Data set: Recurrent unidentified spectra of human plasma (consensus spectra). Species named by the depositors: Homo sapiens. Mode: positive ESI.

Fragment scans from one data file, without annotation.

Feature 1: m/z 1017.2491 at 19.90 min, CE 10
(383.1800,23),
(569.2312,84),
(570.2348,21),
(765.3520,100),
(766.3535,42),
(836.3888,23),
(1012.9968,16),
(1013.2462,19),
(1013.4976,18),
(1017.2485,32)

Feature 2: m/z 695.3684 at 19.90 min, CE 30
(72.0812,9),
(86.0968,16),
(106.0502,4),
(127.0869,4),
(129.1025,7),
(187.1080,100),
(188.1115,8),
(215.1029,22),
(228.0981,5),
(246.1086,5)

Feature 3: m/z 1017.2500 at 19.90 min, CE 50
(70.0658,100),
(72.0815,33),
(84.0815,49),
(110.0719,52),
(115.0509,30),
(120.0814,55),
(129.1029,30),
(132.0814,36),
(187.0873,34),
(246.1244,37)

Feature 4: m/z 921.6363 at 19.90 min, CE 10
(187.1082,4),
(215.1034,5),
(913.3440,10),
(915.6334,5),
(919.6358,16),
(919.9213,9),
(920.0600,10),
(921.6368,100)

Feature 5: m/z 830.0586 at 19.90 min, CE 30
(72.0812,15),
(84.0812,13),
(86.0968,18),
(120.0811,17),
(129.1026,35),
(147.0768,8),
(187.1080,100),
(188.1115,8),
(215.1030,19),
(228.0982,9)

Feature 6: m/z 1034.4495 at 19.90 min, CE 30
(70.0655,24),
(84.0812,67),
(86.0968,52),
(110.0717,35),
(120.0811,39),
(129.1026,100),
(167.0930,15),
(195.0880,27),
(239.1142,88),
(352.1981,38)

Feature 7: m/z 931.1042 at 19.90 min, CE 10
(921.8991,31),
(924.0994,33),
(925.7038,30),
(925.9009,34),
(926.0076,42),
(927.0035,100),
(927.1041,59),
(927.6028,36),
(929.5028,36),
(931.1011,100)

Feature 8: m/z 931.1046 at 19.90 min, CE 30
(70.0638,31),
(84.0431,16),
(84.0795,56),
(86.0952,68),
(110.0701,33),
(120.0796,37),
(129.1010,100),
(195.0866,22),
(239.1129,75),
(352.1972,29)

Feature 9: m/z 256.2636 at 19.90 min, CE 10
(239.1493,1),
(256.2636,100)

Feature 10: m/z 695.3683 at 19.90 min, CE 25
(72.0812,4),
(86.0968,10),
(106.0503,4),
(129.1026,4),
(187.1080,100),
(188.1116,8),
(215.1029,34),
(302.1347,4),
(695.3686,6)

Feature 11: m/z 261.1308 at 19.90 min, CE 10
(179.9861,1),
(217.0183,2),
(220.0050,4),
(261.1308,100)

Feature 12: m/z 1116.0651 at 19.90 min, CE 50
(70.0645,100),
(72.0802,23),
(84.0801,32),
(86.0958,92),
(110.0707,78),
(129.1015,21),
(136.0750,19),
(183.1486,22),
(211.1435,16),
(253.0924,25)

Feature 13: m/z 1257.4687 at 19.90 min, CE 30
(72.0819,73),
(120.0818,94),
(230.0779,67),
(240.1352,67),
(244.0936,67),
(268.1301,38),
(337.1512,42),
(373.1363,40),
(382.1728,100),
(497.2000,69)

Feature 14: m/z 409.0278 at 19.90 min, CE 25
(221.0134,20),
(238.0162,8),
(239.0240,100),
(240.0320,9),
(270.0338,5),
(288.0443,22),
(304.0163,6),
(344.9038,5),
(362.9147,20),
(380.9253,10)

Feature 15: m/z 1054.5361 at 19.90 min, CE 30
(70.0629,85),
(101.0687,40),
(183.1472,43),
(211.1421,48),
(213.0850,71),
(228.1687,23),
(232.1386,18),
(284.1223,53),
(339.2010,100),
(514.1769,25)

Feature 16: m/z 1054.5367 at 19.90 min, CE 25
(70.0646,27),
(101.0704,17),
(183.1487,18),
(211.1436,25),
(213.0865,34),
(228.1702,14),
(232.1400,14),
(284.1236,34),
(339.2021,100),
(514.1777,21)

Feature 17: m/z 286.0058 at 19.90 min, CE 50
(56.9648,31),
(81.0700,27),
(165.9936,23),
(180.9946,66),
(181.0172,31),
(184.0043,100),
(199.0278,100),
(201.0434,23),
(202.0148,25),
(228.0894,26)

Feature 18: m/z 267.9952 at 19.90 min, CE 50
(56.0495,21),
(56.9648,24),
(72.0808,26),
(91.0542,45),
(165.9937,27),
(183.0327,23),
(184.0042,100),
(199.0276,52),
(201.0433,30),
(202.0147,25)

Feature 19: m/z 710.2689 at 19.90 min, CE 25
(60.0443,22),
(72.0807,10),
(90.0548,7),
(120.0806,100),
(121.0840,7),
(177.0867,72),
(235.1074,15),
(240.1341,7),
(324.1553,10),
(346.1373,6)

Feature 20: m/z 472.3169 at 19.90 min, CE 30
(244.9791,3),
(262.9895,19),
(281.0000,11),
(297.1671,13),
(335.0257,4),
(353.0365,8),
(371.0469,3),
(463.3115,3),
(463.8130,2),
(472.3166,100)

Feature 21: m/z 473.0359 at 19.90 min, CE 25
(244.9790,15),
(262.9897,65),
(281.0005,30),
(297.1678,12),
(335.0262,45),
(353.0366,100),
(354.0402,14),
(371.0475,33),
(408.9563,14),
(426.9662,13)

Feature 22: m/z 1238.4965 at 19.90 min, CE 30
(72.0819,100),
(120.0818,87),
(214.1196,31),
(230.0781,61),
(240.1352,78),
(244.0938,41),
(268.1302,38),
(337.1515,42),
(382.1729,55),
(497.2002,45)

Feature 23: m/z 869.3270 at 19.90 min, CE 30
(72.0806,100),
(87.0552,36),
(214.1185,22),
(230.0771,46),
(240.1342,64),
(268.1291,35),
(337.1506,30),
(355.1249,22),
(382.1720,25),
(497.1990,31)

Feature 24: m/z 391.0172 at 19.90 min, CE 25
(262.9898,11),
(270.0339,25),
(281.0004,8),
(286.0059,5),
(286.0287,19),
(288.0444,100),
(289.0474,13),
(306.0552,6),
(311.0603,6),
(349.9906,7)

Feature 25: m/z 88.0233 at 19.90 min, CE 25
(55.9346,20),
(56.9649,32),
(58.9609,12),
(60.0445,68),
(60.0807,11),
(69.9340,13),
(70.0653,100),
(71.0127,16),
(71.0493,18),
(88.0216,32)

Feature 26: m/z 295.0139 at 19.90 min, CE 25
(204.9771,13),
(205.0186,35),
(223.0291,100),
(226.9543,20),
(244.0029,14),
(251.8889,17),
(254.0387,27),
(254.9492,24),
(267.0190,95),
(272.0494,33)

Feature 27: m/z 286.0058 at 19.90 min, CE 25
(180.9947,14),
(181.0172,20),
(199.0278,77),
(204.0105,16),
(217.0383,16),
(222.0211,100),
(243.1127,58),
(244.9787,11),
(262.9896,50),
(281.0000,16)

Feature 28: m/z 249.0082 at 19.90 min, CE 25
(91.0539,15),
(151.9917,16),
(163.9917,11),
(182.0023,100),
(184.9904,14),
(203.0205,7),
(207.9817,12),
(208.0063,7),
(225.9923,10),
(226.0170,7)

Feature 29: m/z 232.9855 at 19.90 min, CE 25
(84.9598,8),
(125.9359,18),
(149.9611,11),
(153.0287,100),
(167.9716,9),
(174.9766,10),
(190.9876,25),
(206.0188,32),
(209.9519,10),
(232.9856,24)

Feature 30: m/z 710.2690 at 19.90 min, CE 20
(60.0446,16),
(72.0810,6),
(90.0551,6),
(120.0808,85),
(177.0870,100),
(235.1078,14),
(240.1342,7),
(324.1553,19),
(346.1370,8),
(550.2271,5)

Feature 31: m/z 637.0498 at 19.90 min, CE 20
(211.0016,6),
(228.0283,13),
(232.9838,7),
(335.0245,19),
(353.0353,38),
(371.0460,11),
(432.0083,14),
(432.9916,17),
(450.0188,100),
(468.0295,44)

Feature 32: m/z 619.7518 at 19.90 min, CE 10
(120.0812,13),
(166.0865,100),
(167.0899,7),
(313.1551,3),
(537.2126,5),
(619.7518,5)

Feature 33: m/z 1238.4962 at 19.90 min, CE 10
(373.1354,24),
(430.1566,8),
(499.2188,60),
(500.2223,7),
(611.2422,20),
(628.2613,36),
(740.2847,100),
(741.2876,16),
(742.3047,15),
(869.3273,29)

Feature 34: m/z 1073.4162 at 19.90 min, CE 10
(373.1352,46),
(382.1718,31),
(430.1566,53),
(463.1821,30),
(577.2254,31),
(611.2418,63),
(612.2449,42),
(740.2847,100),
(741.2870,100),
(870.3293,37)

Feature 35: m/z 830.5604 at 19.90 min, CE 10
(806.5572,13),
(806.6830,46),
(806.8084,77),
(806.9336,100),
(807.0586,99),
(807.1839,76),
(807.3093,50),
(807.4344,28),
(807.5596,16),
(830.5604,12)

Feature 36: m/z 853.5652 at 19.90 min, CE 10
(806.6827,49),
(806.8079,76),
(806.9334,97),
(807.0588,100),
(807.1838,63),
(807.3093,45),
(807.4340,25),
(830.4361,26),
(830.5593,27),
(830.6853,23)

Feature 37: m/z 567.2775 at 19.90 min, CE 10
(232.9836,1),
(374.1048,3),
(380.0503,1),
(391.2444,4),
(503.9169,1),
(527.0684,1),
(543.9105,1),
(550.1379,3),
(551.1407,1),
(567.2767,100)

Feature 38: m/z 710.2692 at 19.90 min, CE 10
(177.0872,100),
(324.1553,45),
(346.1368,5),
(550.2271,5),
(576.7080,7),
(665.7440,12),
(666.2455,10),
(701.2622,9),
(701.7621,8),
(710.2685,81)

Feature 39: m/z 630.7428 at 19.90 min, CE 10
(120.0810,20),
(166.0864,89),
(167.0897,6),
(313.1548,7),
(370.1759,7),
(548.2029,9),
(548.7050,4),
(621.7378,6),
(622.2327,8),
(630.7401,100)

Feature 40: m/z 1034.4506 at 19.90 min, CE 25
(84.0808,42),
(86.0965,67),
(120.0808,38),
(129.1022,85),
(136.0757,18),
(147.0764,28),
(195.0876,22),
(239.1139,100),
(248.1241,23),
(352.1977,44)

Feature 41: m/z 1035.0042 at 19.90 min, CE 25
(84.0804,42),
(86.0960,66),
(120.0804,38),
(129.1018,86),
(136.0753,21),
(147.0759,27),
(195.0872,21),
(239.1135,100),
(248.1236,24),
(352.1975,45)

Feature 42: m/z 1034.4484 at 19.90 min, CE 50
(70.0658,56),
(84.0451,18),
(84.0814,100),
(86.0970,48),
(110.0719,88),
(120.0814,29),
(129.1028,79),
(136.0763,16),
(195.0883,18),
(239.1145,27)

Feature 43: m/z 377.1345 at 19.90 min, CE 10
(294.9549,2),
(312.9660,16),
(317.1124,2),
(330.9773,3),
(335.9817,2),
(336.0290,3),
(353.0361,2),
(354.0392,4),
(359.1231,12),
(377.1337,100)

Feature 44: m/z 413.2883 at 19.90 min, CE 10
(293.0231,13),
(372.9801,11),
(390.9904,48),
(391.0377,6),
(395.2788,3),
(397.2776,38),
(404.2822,7),
(404.7852,4),
(408.9940,17),
(413.2888,100)

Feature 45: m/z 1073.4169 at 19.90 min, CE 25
(72.0808,70),
(120.0808,37),
(230.0772,69),
(240.1344,73),
(244.0929,65),
(268.1293,51),
(337.1507,38),
(344.1204,40),
(382.1721,100),
(497.1993,47)

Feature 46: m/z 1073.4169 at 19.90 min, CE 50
(70.0288,28),
(72.0808,100),
(84.0444,23),
(87.0553,16),
(88.0394,13),
(102.0550,7),
(120.0808,10),
(129.1023,8),
(169.0609,8),
(185.0558,6)

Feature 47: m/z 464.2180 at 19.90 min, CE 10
(463.2078,1),
(464.2174,100)

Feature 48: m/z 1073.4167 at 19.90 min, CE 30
(72.0809,100),
(87.0555,28),
(120.0810,27),
(214.1189,23),
(230.0774,43),
(240.1345,59),
(244.0930,24),
(268.1295,27),
(337.1509,28),
(382.1722,25)

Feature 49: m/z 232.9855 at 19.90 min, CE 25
(69.0697,3),
(86.0962,3),
(125.9357,17),
(153.0286,100),
(154.0319,4),
(232.9855,23)

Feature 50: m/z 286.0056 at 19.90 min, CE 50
(56.9644,22),
(107.0488,13),
(165.9935,34),
(180.9945,71),
(181.0170,41),
(183.0327,19),
(184.0041,100),
(199.0276,92),
(201.0433,17),
(202.0148,17)

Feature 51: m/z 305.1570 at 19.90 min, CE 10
(304.1378,1),
(305.1569,100),
(305.2461,1)

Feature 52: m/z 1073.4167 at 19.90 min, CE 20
(230.0772,29),
(244.0928,51),
(316.1131,26),
(344.1202,35),
(373.1354,48),
(382.1720,100),
(430.1567,53),
(497.1991,78),
(611.2424,23),
(740.2846,30)

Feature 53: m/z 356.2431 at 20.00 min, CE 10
(316.1119,1),
(332.9166,1),
(339.2371,1),
(356.2430,100)

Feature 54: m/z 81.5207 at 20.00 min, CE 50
(53.0386,18),
(54.0339,25),
(55.0542,3),
(56.9649,100),
(63.9423,4),
(67.0417,17),
(79.0542,4)

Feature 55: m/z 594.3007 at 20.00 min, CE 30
(70.0642,45),
(86.0955,89),
(231.0968,100),
(310.1391,11),
(367.2334,11),
(409.2077,14),
(418.2080,29),
(446.2029,14),
(464.2136,23),
(563.2821,16)

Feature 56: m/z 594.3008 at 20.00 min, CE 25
(70.0642,21),
(86.0955,70),
(231.0969,100),
(367.2335,17),
(395.2285,7),
(409.2077,12),
(418.2081,14),
(446.2031,12),
(464.2136,16),
(563.2822,23)

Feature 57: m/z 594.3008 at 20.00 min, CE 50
(70.0642,100),
(86.0955,52),
(127.0857,8),
(155.0807,18),
(197.1277,5),
(213.0862,10),
(225.1227,7),
(231.0968,19),
(310.1391,23),
(381.2127,5)

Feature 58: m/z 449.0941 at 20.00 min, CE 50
(56.9649,100),
(181.0172,24),
(199.0277,94),
(217.0383,23),
(233.0848,68),
(235.1005,66),
(251.0954,37),
(253.1110,39),
(262.9896,38),
(297.1009,28)

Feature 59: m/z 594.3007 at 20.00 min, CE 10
(86.0952,7),
(231.0965,100),
(232.1003,7),
(367.2332,30),
(368.2367,5),
(395.2281,74),
(396.2315,13),
(563.2820,11),
(594.2988,54)

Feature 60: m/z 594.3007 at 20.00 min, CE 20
(70.0640,9),
(86.0953,50),
(231.0967,100),
(232.1003,7),
(367.2333,29),
(395.2283,14),
(409.2076,10),
(446.2028,7),
(464.2135,9),
(563.2821,28)

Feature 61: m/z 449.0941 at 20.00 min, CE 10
(196.0967,1),
(274.1437,1),
(431.0833,1),
(449.0937,100)

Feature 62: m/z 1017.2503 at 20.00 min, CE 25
(120.0812,15),
(169.1339,12),
(187.0870,15),
(246.1240,50),
(270.1201,10),
(274.1190,100),
(275.1224,14),
(277.1185,22),
(421.1874,22),
(569.2319,31)

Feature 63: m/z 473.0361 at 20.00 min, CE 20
(262.9895,20),
(281.0004,8),
(296.1255,12),
(303.1114,14),
(335.0258,39),
(353.0364,100),
(354.0399,12),
(371.0469,32),
(392.1225,6),
(431.0834,9)

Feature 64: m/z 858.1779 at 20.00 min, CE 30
(70.0654,39),
(84.0447,16),
(84.0811,49),
(86.0968,89),
(102.0553,18),
(110.0716,38),
(120.0811,39),
(129.1025,100),
(136.0760,19),
(147.0767,17)

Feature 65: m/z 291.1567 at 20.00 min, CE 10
(273.1847,1),
(291.1566,100)

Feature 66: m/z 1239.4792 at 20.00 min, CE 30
(70.0295,25),
(72.0815,95),
(120.0814,100),
(230.0778,31),
(240.1349,68),
(241.0825,18),
(268.1298,31),
(337.1511,28),
(382.1721,24),
(383.1554,20)

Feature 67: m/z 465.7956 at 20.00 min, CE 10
(89.0575,3),
(103.0734,7),
(133.0841,5),
(147.0997,5),
(177.1103,3),
(221.1367,2),
(424.9134,3),
(442.9241,3),
(457.2822,3),
(465.7953,100)

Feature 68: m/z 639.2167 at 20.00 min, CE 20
(120.0809,3),
(166.0861,2),
(448.1428,2),
(505.6556,2),
(556.6770,1),
(565.6829,5),
(566.1844,2),
(630.2119,2),
(630.7078,2),
(639.2174,100)

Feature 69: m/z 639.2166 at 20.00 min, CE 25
(120.0808,32),
(166.0863,9),
(448.1424,7),
(497.1985,7),
(542.6804,7),
(556.6777,7),
(565.6830,26),
(566.1841,13),
(630.7075,7),
(639.2173,100)

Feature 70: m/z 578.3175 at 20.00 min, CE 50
(60.0782,15),
(70.0626,14),
(84.0783,12),
(85.0259,100),
(89.0572,26),
(95.0832,12),
(110.0689,19),
(177.1616,18),
(195.1725,12),
(259.1886,23)

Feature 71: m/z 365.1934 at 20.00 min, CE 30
(204.0104,2),
(220.0055,3),
(221.9983,2),
(222.0210,10),
(279.0901,2),
(297.1010,4),
(318.9471,1),
(336.9574,1),
(347.1829,3),
(365.1931,100)

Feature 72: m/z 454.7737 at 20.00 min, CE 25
(59.0472,54),
(89.0579,100),
(103.0737,95),
(133.0843,69),
(144.0753,35),
(151.0831,34),
(166.0885,36),
(173.0964,38),
(188.1017,32),
(408.9937,40)

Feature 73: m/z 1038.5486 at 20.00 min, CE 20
(86.0960,3),
(187.1437,8),
(215.1386,23),
(328.2227,36),
(329.2261,6),
(343.2084,100),
(344.2117,15),
(399.2964,5),
(427.2912,18),
(428.2944,4)

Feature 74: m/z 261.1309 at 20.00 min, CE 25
(237.9083,2),
(261.1309,100)

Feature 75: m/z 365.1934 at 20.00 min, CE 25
(204.0104,1),
(220.0054,3),
(222.0211,7),
(279.0902,3),
(283.9672,2),
(297.1007,3),
(307.0849,2),
(318.9477,1),
(347.1830,2),
(365.1932,100)

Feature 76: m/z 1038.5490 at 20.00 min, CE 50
(70.0646,100),
(72.0803,43),
(84.0439,31),
(86.0959,63),
(110.0708,40),
(120.0803,79),
(187.1437,73),
(215.1386,42),
(272.1714,34),
(343.2086,31)

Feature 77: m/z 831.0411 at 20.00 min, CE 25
(70.0653,9),
(86.0966,13),
(101.0711,8),
(120.0808,9),
(187.1441,30),
(215.1390,28),
(277.1183,8),
(328.2230,15),
(343.2087,100),
(344.2120,15)

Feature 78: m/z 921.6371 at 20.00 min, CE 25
(72.0811,8),
(84.0811,7),
(86.0968,6),
(120.0811,7),
(127.0868,4),
(129.1025,24),
(187.1080,100),
(188.1115,8),
(215.1029,21),
(228.0982,5)

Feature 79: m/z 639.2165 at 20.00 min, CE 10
(638.7247,21),
(639.2177,100)

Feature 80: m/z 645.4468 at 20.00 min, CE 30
(60.0446,23),
(72.0809,28),
(84.0445,17),
(84.0809,29),
(86.0966,58),
(102.0551,17),
(120.0809,45),
(129.1023,60),
(147.0765,15),
(187.1078,100)

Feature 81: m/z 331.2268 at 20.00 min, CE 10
(266.9611,97),
(284.9715,51),
(289.9767,15),
(290.0053,55),
(290.9447,11),
(291.0271,14),
(308.0086,44),
(309.1016,16),
(326.0195,12),
(331.2267,100)

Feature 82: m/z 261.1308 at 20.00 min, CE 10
(220.0054,1),
(237.9082,1),
(261.1308,100)

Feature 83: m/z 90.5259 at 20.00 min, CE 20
(56.9648,51),
(60.0444,16),
(65.0386,8),
(70.0651,3),
(71.9292,3),
(72.0808,100),
(72.9371,5),
(74.9754,3),
(86.0180,4),
(88.0232,12)

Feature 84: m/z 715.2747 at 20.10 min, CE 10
(710.8270,12),
(715.2782,100)

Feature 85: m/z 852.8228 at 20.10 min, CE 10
(829.3236,5),
(829.4460,41),
(829.5713,80),
(829.6966,100),
(829.8217,93),
(829.9471,74),
(830.0722,48),
(830.1970,28),
(830.3210,7)

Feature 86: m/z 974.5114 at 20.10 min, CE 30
(70.0646,67),
(84.0802,38),
(86.0959,18),
(120.0802,28),
(129.1017,100),
(171.1123,30),
(187.1072,22),
(199.1072,22),
(213.0865,43),
(314.1342,34)

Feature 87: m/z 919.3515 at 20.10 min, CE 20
(72.0807,5),
(120.0806,3),
(129.1021,10),
(187.1076,100),
(188.1111,8),
(215.1025,27),
(302.1345,5)

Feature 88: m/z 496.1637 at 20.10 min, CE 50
(84.0800,43),
(86.0957,67),
(112.0750,51),
(169.0311,51),
(175.0206,46),
(193.0312,68),
(202.0619,100),
(203.0156,52),
(233.0262,45),
(235.0418,50)

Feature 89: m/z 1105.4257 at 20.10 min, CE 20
(129.1012,24),
(171.1102,24),
(199.1052,29),
(229.1162,25),
(314.1330,67),
(334.1592,34),
(385.2067,40),
(413.2015,100),
(462.2545,43),
(530.3227,24)

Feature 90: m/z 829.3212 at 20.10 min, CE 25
(70.0646,100),
(74.0595,58),
(84.0803,31),
(86.0959,49),
(120.0803,40),
(129.1017,91),
(171.1124,58),
(187.1073,59),
(199.1074,40),
(213.0866,42)

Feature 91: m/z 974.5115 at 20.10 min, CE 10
(947.6519,10),
(947.7942,42),
(947.9374,76),
(948.0801,100),
(948.2232,93),
(948.3660,71),
(948.5091,49),
(948.6525,27),
(948.7953,14),
(948.9385,4)

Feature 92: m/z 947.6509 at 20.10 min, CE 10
(171.1124,8),
(199.1078,12),
(314.1350,7),
(413.2029,12),
(920.3519,4),
(941.7916,5),
(945.9346,4),
(947.6517,100)

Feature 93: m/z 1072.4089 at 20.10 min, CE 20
(129.1011,46),
(187.1054,100),
(215.1007,77),
(229.1164,54),
(334.1591,59),
(462.2542,67),
(530.3227,42),
(1036.2311,45),
(1036.3983,49),
(1072.4091,62)

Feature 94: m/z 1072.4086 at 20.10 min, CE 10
(1065.5748,6),
(1070.0718,8),
(1072.4082,100)

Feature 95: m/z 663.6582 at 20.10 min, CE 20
(74.0587,45),
(171.1117,45),
(653.7546,86),
(653.8544,100),
(653.9540,95),
(654.0537,74),
(654.1532,56),
(662.0590,55),
(662.1578,87),
(663.6620,89)

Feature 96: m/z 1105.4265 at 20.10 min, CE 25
(70.0640,49),
(84.0796,28),
(129.1011,100),
(171.1117,66),
(199.1066,58),
(229.1172,35),
(314.1337,96),
(385.2073,51),
(413.2022,74),
(462.2551,31)

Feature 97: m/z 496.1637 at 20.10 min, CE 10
(320.1312,3),
(496.1637,100)

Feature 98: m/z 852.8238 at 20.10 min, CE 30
(70.0648,73),
(74.0597,32),
(84.0440,21),
(84.0804,39),
(86.0961,42),
(120.0804,45),
(129.1019,100),
(171.1125,24),
(187.1073,47),
(213.0866,38)

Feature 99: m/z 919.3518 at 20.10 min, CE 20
(129.0998,9),
(187.1054,100),
(188.1090,8),
(215.1004,49),
(302.1326,7),
(889.1951,7),
(904.7729,8),
(917.3492,10),
(917.4931,12),
(919.3504,42)

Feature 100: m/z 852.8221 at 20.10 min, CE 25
(70.0649,94),
(74.0598,50),
(86.0962,48),
(120.0805,44),
(129.1019,100),
(171.1125,55),
(187.1075,80),
(199.1075,36),
(213.0868,53),
(314.1344,31)

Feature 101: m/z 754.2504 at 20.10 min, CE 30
(70.0655,51),
(84.0811,27),
(86.0968,100),
(102.0553,15),
(120.0811,29),
(129.1025,80),
(147.0767,16),
(169.1337,17),
(189.0872,15),
(416.2140,12)

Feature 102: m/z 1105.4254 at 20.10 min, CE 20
(70.0649,40),
(129.1020,74),
(171.1125,68),
(199.1075,66),
(229.1180,43),
(314.1344,87),
(334.1605,39),
(385.2080,54),
(413.2029,100),
(462.2557,34)

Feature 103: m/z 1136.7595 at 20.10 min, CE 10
(1105.4265,12),
(1105.5918,41),
(1105.7585,78),
(1105.9250,100),
(1106.0917,98),
(1106.2587,75),
(1106.4254,48),
(1106.5920,25),
(1106.7592,11)

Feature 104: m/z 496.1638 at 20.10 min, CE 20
(86.0960,3),
(235.0420,5),
(320.1311,91),
(321.1344,10),
(344.1312,3),
(362.1417,10),
(478.1965,3),
(496.1637,100)

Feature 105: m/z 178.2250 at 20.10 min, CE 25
(55.9342,24),
(81.0697,4),
(105.0698,6),
(114.9714,100),
(119.0855,13),
(127.9797,7),
(132.9587,4),
(137.9875,11),
(145.9903,6),
(155.9748,6)

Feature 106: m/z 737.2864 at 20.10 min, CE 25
(70.0642,96),
(74.0591,99),
(86.0955,75),
(129.1013,69),
(171.1119,71),
(187.1069,80),
(726.2817,87),
(726.3935,92),
(726.5049,100),
(726.6162,70)

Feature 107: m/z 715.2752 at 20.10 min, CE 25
(60.0440,6),
(72.0804,13),
(86.0961,15),
(120.0804,13),
(129.1018,18),
(147.0760,8),
(187.1074,100),
(188.1110,8),
(215.1023,13),
(228.0976,9)

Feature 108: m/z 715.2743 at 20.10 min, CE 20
(72.0806,7),
(86.0962,8),
(120.0806,4),
(129.1020,5),
(187.1075,100),
(188.1111,9),
(215.1024,20)

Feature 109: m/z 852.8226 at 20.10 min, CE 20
(171.1129,8),
(199.1078,10),
(829.4462,36),
(829.5715,78),
(829.6969,100),
(829.8219,95),
(829.9471,74),
(830.0724,51),
(830.1974,29),
(830.3216,17)

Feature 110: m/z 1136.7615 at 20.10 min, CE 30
(70.0655,56),
(84.0811,38),
(86.0967,18),
(129.1025,100),
(171.1130,40),
(199.1079,29),
(213.0873,35),
(314.1349,55),
(385.2084,21),
(413.2033,18)

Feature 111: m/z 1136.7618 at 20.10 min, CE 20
(413.2028,14),
(1105.4269,10),
(1105.5920,39),
(1105.7588,72),
(1105.9255,100),
(1106.0920,90),
(1106.2588,67),
(1106.4259,44),
(1106.5929,24),
(1106.7600,11)

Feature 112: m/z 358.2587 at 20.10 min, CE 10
(357.3556,1),
(358.2586,100)

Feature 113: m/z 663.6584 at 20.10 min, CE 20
(70.0649,82),
(74.0599,94),
(84.0442,50),
(86.0962,85),
(120.0806,78),
(129.1020,56),
(171.1126,64),
(187.1076,100),
(653.8547,50),
(653.9551,47)

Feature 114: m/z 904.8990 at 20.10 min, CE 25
(70.0656,15),
(84.0812,19),
(86.0968,59),
(120.0811,16),
(129.1026,100),
(147.0767,22),
(248.1244,20),
(416.2141,25),
(864.2366,14),
(904.8990,25)

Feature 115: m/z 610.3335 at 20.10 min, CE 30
(72.0811,13),
(86.0967,26),
(129.1025,10),
(184.0735,10),
(187.1078,100),
(215.1028,18),
(215.1391,46),
(216.1427,17),
(228.0980,9),
(543.3425,10)

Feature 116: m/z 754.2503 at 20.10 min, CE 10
(751.9124,2),
(754.2515,100)

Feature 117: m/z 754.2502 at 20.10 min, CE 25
(70.0656,41),
(86.0968,100),
(120.0811,25),
(129.1026,62),
(147.0767,16),
(189.0873,17),
(546.3058,17),
(546.6398,17),
(584.0001,20),
(584.3347,19)

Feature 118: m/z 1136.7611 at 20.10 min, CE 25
(129.1023,83),
(171.1128,63),
(199.1077,58),
(314.1346,88),
(385.2081,51),
(413.2029,84),
(1105.7562,75),
(1105.9233,86),
(1106.0898,100),
(1106.2563,66)
